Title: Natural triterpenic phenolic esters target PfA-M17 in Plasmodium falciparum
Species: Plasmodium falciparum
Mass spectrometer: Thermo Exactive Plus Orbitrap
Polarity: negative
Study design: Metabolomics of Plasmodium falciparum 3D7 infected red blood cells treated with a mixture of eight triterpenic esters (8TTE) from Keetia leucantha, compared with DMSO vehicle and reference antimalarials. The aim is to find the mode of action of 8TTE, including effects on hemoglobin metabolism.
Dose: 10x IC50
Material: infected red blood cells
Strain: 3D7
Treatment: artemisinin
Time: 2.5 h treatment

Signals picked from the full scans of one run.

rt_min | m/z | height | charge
19.40 | 573.482 | 3.9e5 | -
19.40 | 652.451 | 3.8e5 | -
19.41 | 386.326 | 2.5e6 | -
19.41 | 290.196 | 2.0e6 | -
19.41 | 373.232 | 1.8e6 | 1
19.41 | 583.503 | 1.8e6 | 1
19.41 | 473.282 | 1.4e6 | -
19.41 | 611.534 | 1.1e6 | 1
19.41 | 652.489 | 1.1e6 | 1
19.41 | 719.530 | 9.5e5 | -
19.41 | 663.467 | 8.7e5 | 1
19.41 | 543.222 | 8.3e5 | -
19.41 | 555.472 | 8.1e5 | 1
19.41 | 472.286 | 6.9e5 | -
19.41 | 664.451 | 6.2e5 | -
19.41 | 707.492 | 5.6e5 | -
19.41 | 623.497 | 5.4e5 | -
19.41 | 610.550 | 5.3e5 | -
19.41 | 537.461 | 5.2e5 | -
19.41 | 614.435 | 5.1e5 | -
19.41 | 408.308 | 5.0e5 | -
19.41 | 723.525 | 4.7e5 | -
19.41 | 640.561 | 4.3e5 | -
19.41 | 709.509 | 4.3e5 | -
19.42 | 313.212 | 3.5e6 | 1
19.42 | 624.456 | 1.4e6 | 1
19.42 | 665.519 | 9.3e5 | -
19.42 | 402.338 | 8.2e5 | -
19.42 | 651.529 | 5.8e5 | -
19.42 | 690.503 | 5.6e5 | -
19.42 | 739.556 | 5.4e5 | -
19.42 | 429.276 | 4.8e5 | -
19.42 | 318.208 | 4.4e5 | -
19.42 | 640.524 | 4.3e5 | -
19.42 | 681.477 | 4.1e5 | -
19.42 | 356.206 | 2.4e6 | 1
19.42 | 694.571 | 1.0e6 | 1
19.42 | 681.514 | 9.4e5 | 1
19.42 | 579.471 | 8.7e5 | -
19.42 | 692.482 | 7.6e5 | -
19.42 | 665.483 | 7.4e5 | 1
19.42 | 362.282 | 6.6e5 | -
19.42 | 336.289 | 5.1e5 | -
19.42 | 553.456 | 4.5e5 | -
19.42 | 649.550 | 3.8e5 | -
19.43 | 357.274 | 3.2e6 | 1
19.43 | 320.222 | 2.5e6 | 1
19.43 | 593.524 | 2.2e6 | 1
19.43 | 326.297 | 2.0e6 | 1
19.43 | 716.482 | 1.9e6 | 1
19.43 | 326.315 | 1.8e6 | 1
19.43 | 367.271 | 1.6e6 | -
19.43 | 527.477 | 1.5e6 | 1
19.43 | 634.477 | 1.0e6 | 1
19.43 | 662.581 | 8.2e5 | 1
19.43 | 607.503 | 6.9e5 | -
19.43 | 720.514 | 6.0e5 | -
19.43 | 597.519 | 5.6e5 | -
19.43 | 626.545 | 5.2e5 | -
19.43 | 269.222 | 5.2e5 | -
19.43 | 557.487 | 5.0e5 | -
19.43 | 403.235 | 4.6e5 | -
19.43 | 366.300 | 4.1e5 | -
19.43 | 707.529 | 4.0e5 | -
19.43 | 720.533 | 3.8e5 | -
19.43 | 349.188 | 3.8e5 | -
19.43 | 675.528 | 3.7e5 | -
19.44 | 408.237 | 2.1e6 | 1
19.44 | 413.337 | 5.6e5 | -
19.44 | 678.467 | 5.2e5 | -
19.44 | 364.259 | 4.3e5 | -
19.44 | 353.251 | 3.9e5 | -
19.45 | 595.503 | 2.7e6 | 1
19.45 | 636.456 | 2.6e6 | 1
19.45 | 703.535 | 1.4e6 | 1
19.45 | 593.415 | 7.8e5 | -
19.45 | 650.544 | 3.9e5 | -
19.46 | 568.430 | 2.5e6 | 1
19.46 | 469.362 | 1.4e6 | 1
19.46 | 331.230 | 9.6e5 | -
19.46 | 625.513 | 9.6e5 | 1
19.46 | 566.415 | 8.6e5 | -
19.46 | 499.373 | 7.7e5 | -
19.46 | 617.414 | 7.3e5 | -
19.46 | 553.420 | 6.2e5 | -
19.46 | 691.497 | 4.7e5 | -
19.46 | 621.446 | 4.3e5 | -
19.46 | 737.541 | 4.1e5 | -
19.46 | 341.316 | 3.9e5 | -
19.47 | 551.404 | 3.4e6 | 1
19.47 | 325.201 | 2.7e6 | 1
19.47 | 567.399 | 2.4e6 | 1
19.47 | 604.467 | 2.2e6 | 1
19.47 | 535.409 | 1.6e6 | 1
19.47 | 360.219 | 1.5e6 | 1
19.47 | 374.215 | 1.1e6 | -
19.47 | 354.263 | 8.0e5 | -
19.47 | 569.415 | 7.4e5 | -
19.47 | 495.342 | 7.3e5 | -
19.47 | 330.208 | 6.7e5 | -
19.47 | 262.180 | 6.6e5 | -
19.47 | 497.358 | 5.8e5 | -
19.47 | 550.420 | 4.8e5 | -
19.47 | 373.218 | 4.5e5 | -
19.47 | 557.415 | 4.4e5 | -
19.47 | 582.419 | 4.3e5 | -
19.47 | 304.167 | 4.3e5 | -
19.47 | 555.399 | 4.3e5 | -
19.47 | 515.368 | 4.2e5 | -
19.47 | 594.409 | 3.8e5 | -
19.47 | 634.440 | 3.7e5 | -
19.47 | 622.477 | 3.7e5 | -
19.48 | 323.233 | 2.7e6 | 1
19.48 | 384.257 | 1.8e6 | -
19.48 | 592.430 | 1.6e6 | 1
19.48 | 638.472 | 1.2e6 | 1
19.48 | 620.424 | 9.6e5 | 1
19.48 | 384.274 | 9.6e5 | -
19.48 | 622.440 | 9.3e5 | 1
19.48 | 263.212 | 8.7e5 | -
19.48 | 404.225 | 8.5e5 | -
19.48 | 355.295 | 7.5e5 | -
19.48 | 620.461 | 6.6e5 | -
19.48 | 452.384 | 6.6e5 | -
19.48 | 582.409 | 5.9e5 | -
19.48 | 359.210 | 4.6e5 | -
19.48 | 527.368 | 4.3e5 | -
19.48 | 591.436 | 4.3e5 | -
19.49 | 435.284 | 3.1e6 | 1
19.49 | 280.178 | 1.4e6 | -
19.49 | 610.460 | 8.0e5 | -
19.49 | 598.441 | 7.6e5 | 1
19.49 | 618.445 | 6.8e5 | -
19.49 | 597.410 | 6.5e5 | -
19.49 | 564.399 | 5.0e5 | -
19.49 | 624.493 | 4.8e5 | -
19.49 | 745.510 | 4.1e5 | -
19.49 | 612.420 | 3.9e5 | -
19.50 | 279.159 | 3.2e6 | 1
19.50 | 483.306 | 4.2e5 | -
19.50 | 301.248 | 3.8e5 | -
19.51 | 603.436 | 3.2e6 | 1
19.51 | 606.410 | 5.4e5 | -
19.51 | 589.383 | 5.4e5 | -
19.52 | 286.201 | 3.2e6 | 1
19.52 | 536.368 | 2.4e6 | 1
19.52 | 609.456 | 2.3e6 | -
19.52 | 294.206 | 2.0e6 | 1
19.52 | 409.269 | 2.0e6 | 1
19.52 | 633.446 | 1.6e6 | 1
19.52 | 293.186 | 1.3e6 | -
19.52 | 265.180 | 6.8e5 | -
19.52 | 648.456 | 6.2e5 | -
19.52 | 295.238 | 6.1e5 | -
19.52 | 552.400 | 4.2e5 | -
19.52 | 702.503 | 3.9e5 | -
19.52 | 310.237 | 3.8e5 | -
19.52 | 258.170 | 3.8e5 | -
19.52 | 636.420 | 3.7e5 | -
19.53 | 636.529 | 2.0e6 | 1
19.53 | 316.227 | 1.8e6 | 1
19.53 | 349.248 | 1.7e6 | 1
19.53 | 644.462 | 1.1e6 | 1
19.53 | 619.430 | 7.4e5 | -
19.53 | 356.262 | 4.9e5 | -
19.53 | 469.326 | 4.2e5 | -
19.53 | 359.226 | 4.1e5 | -
19.54 | 385.306 | 4.0e6 | 1
19.54 | 370.214 | 1.5e6 | 1
19.54 | 422.289 | 1.3e6 | 1
19.54 | 470.394 | 8.3e5 | -
19.54 | 588.399 | 5.2e5 | -
19.54 | 747.561 | 4.6e5 | -
19.54 | 275.128 | 3.9e5 | -
19.54 | 617.451 | 3.7e5 | -
19.54 | 669.483 | 3.7e5 | -
19.55 | 397.305 | 2.0e6 | 1
19.55 | 332.222 | 1.8e6 | 1
19.55 | 661.550 | 1.8e6 | 1
19.55 | 410.253 | 1.3e6 | 1
19.55 | 441.404 | 1.3e6 | 1
19.55 | 306.206 | 1.1e6 | -
19.55 | 590.415 | 7.8e5 | -
19.55 | 386.209 | 7.3e5 | -
19.55 | 577.384 | 4.5e5 | -
19.56 | 278.175 | 3.4e6 | 1
19.56 | 318.227 | 2.0e6 | 1
19.56 | 258.206 | 6.1e5 | -
19.57 | 346.222 | 3.1e6 | 1
19.57 | 371.253 | 2.4e6 | -
19.57 | 316.248 | 1.6e6 | -
19.57 | 400.232 | 1.1e6 | -
19.57 | 322.238 | 1.1e6 | -
19.57 | 357.227 | 9.2e5 | -
19.57 | 309.253 | 5.5e5 | -
19.57 | 615.435 | 4.9e5 | -
19.57 | 494.394 | 4.5e5 | -
19.57 | 283.201 | 4.3e5 | -
19.57 | 466.363 | 4.3e5 | -
19.57 | 677.544 | 4.3e5 | -
